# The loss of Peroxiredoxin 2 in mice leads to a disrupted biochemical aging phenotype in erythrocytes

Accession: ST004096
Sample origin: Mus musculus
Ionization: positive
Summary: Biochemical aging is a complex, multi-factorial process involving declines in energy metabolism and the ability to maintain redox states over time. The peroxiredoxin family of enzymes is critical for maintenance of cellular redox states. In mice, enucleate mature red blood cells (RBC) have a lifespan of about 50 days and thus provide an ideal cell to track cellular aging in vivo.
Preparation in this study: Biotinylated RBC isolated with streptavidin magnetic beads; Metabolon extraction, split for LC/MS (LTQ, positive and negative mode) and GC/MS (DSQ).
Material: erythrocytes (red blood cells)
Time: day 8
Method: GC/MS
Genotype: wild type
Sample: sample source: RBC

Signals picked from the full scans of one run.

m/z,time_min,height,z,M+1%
145.8,3.02,4.5e6,-,-
166.9,3.03,6.1e5,-,-
252.7,3.03,3.4e5,-,-
219.4,3.05,1.5e6,-,-
221.1,3.05,5.0e7,1,22
205.1,3.05,4.1e6,1,25
95.1,3.05,1.1e6,-,-
186.3,3.05,7.3e5,-,-
204.1,3.05,3.7e5,-,-
187.0,3.06,8.7e5,-,-
99.4,3.07,3.4e5,-,-
130.1,3.11,3.0e6,-,-
144.1,3.11,1.5e6,-,-
129.5,3.11,4.2e5,-,-
151.1,3.14,1.4e6,-,-
244.1,3.14,7.4e5,1,16
152.2,3.14,3.0e5,-,-
147.1,3.18,6.8e6,1,15
153.0,3.18,4.3e6,1,17
155.0,3.18,1.6e6,1,12
181.1,3.18,9.1e5,1,13
66.1,3.18,8.6e5,-,-
131.1,3.18,6.5e5,1,18
152.1,3.18,4.7e5,-,-
93.0,3.18,4.0e5,1,15
145.4,3.18,4.0e5,-,-
151.2,3.18,3.1e5,-,-
146.4,3.18,1.0e6,-,-
74.1,3.19,3.9e6,-,-
89.1,3.19,8.0e5,1,6
56.1,3.19,3.7e5,-,-
116.0,3.20,7.6e5,-,-
97.1,3.26,6.2e5,1,9
149.2,3.28,3.2e5,-,-
151.0,3.29,5.4e5,1,19
56.1,3.30,1.1e6,-,-
69.1,3.30,6.6e5,-,-
144.2,3.30,3.7e5,-,-
59.1,3.31,5.0e5,1,11
204.1,3.31,3.6e5,-,-
89.1,3.31,1.3e6,1,9
143.1,3.35,3.9e5,-,-
146.2,3.37,7.6e5,-,-
203.3,3.37,5.9e5,-,-
147.1,3.37,8.0e6,1,19
66.1,3.37,7.7e5,1,11
145.7,3.37,6.4e5,-,-
114.1,3.37,4.4e5,-,-
131.1,3.37,4.2e5,-,-
120.2,3.38,3.6e5,1,13
170.2,3.38,3.5e5,1,6
58.1,3.39,1.2e7,-,-
101.1,3.39,8.9e6,-,-
86.1,3.39,3.9e6,1,5
72.1,3.39,3.2e6,-,-
56.1,3.39,1.0e6,-,-
85.5,3.40,3.0e5,-,-
143.1,3.41,1.0e6,-,-
115.1,3.41,6.0e5,-,-
73.0,3.41,2.4e7,-,-
70.1,3.41,2.0e7,1,6
144.1,3.41,1.1e7,1,12
159.1,3.41,7.1e6,1,15
75.0,3.41,6.3e6,1,8
116.1,3.41,4.6e6,1,14
102.1,3.41,4.5e6,-,-
74.1,3.41,3.5e6,-,-
69.1,3.41,3.1e6,-,-
158.2,3.41,2.5e6,-,-
59.1,3.41,1.9e6,-,-
68.1,3.41,1.1e6,-,-
100.1,3.41,1.1e6,-,-
103.1,3.41,7.5e5,-,-
142.0,3.41,5.1e5,-,-
61.0,3.41,5.1e5,-,-
60.1,3.41,5.0e5,-,-
131.1,3.41,4.9e5,-,-
55.1,3.41,4.8e5,-,-
54.1,3.41,4.5e5,-,-
64.4,3.41,4.4e5,-,-
157.3,3.41,4.3e5,-,-
57.1,3.41,4.2e5,-,-
130.1,3.44,3.7e6,1,13
158.1,3.44,6.6e5,-,-
59.1,3.44,5.0e5,-,-
129.1,3.44,3.0e5,-,-
174.1,3.50,1.9e7,1,17
100.0,3.50,1.5e7,1,11
59.1,3.50,4.7e6,1,10
130.0,3.50,2.1e6,-,-
173.2,3.50,1.5e6,-,-
72.1,3.50,1.4e6,-,-
189.2,3.50,1.0e6,1,21
172.3,3.50,9.6e5,-,-
131.1,3.50,7.4e5,-,-
117.1,3.50,7.2e5,-,-
58.2,3.50,6.5e5,-,-
114.1,3.50,6.2e5,-,-
116.1,3.50,5.8e5,-,-
98.8,3.50,3.5e5,-,-
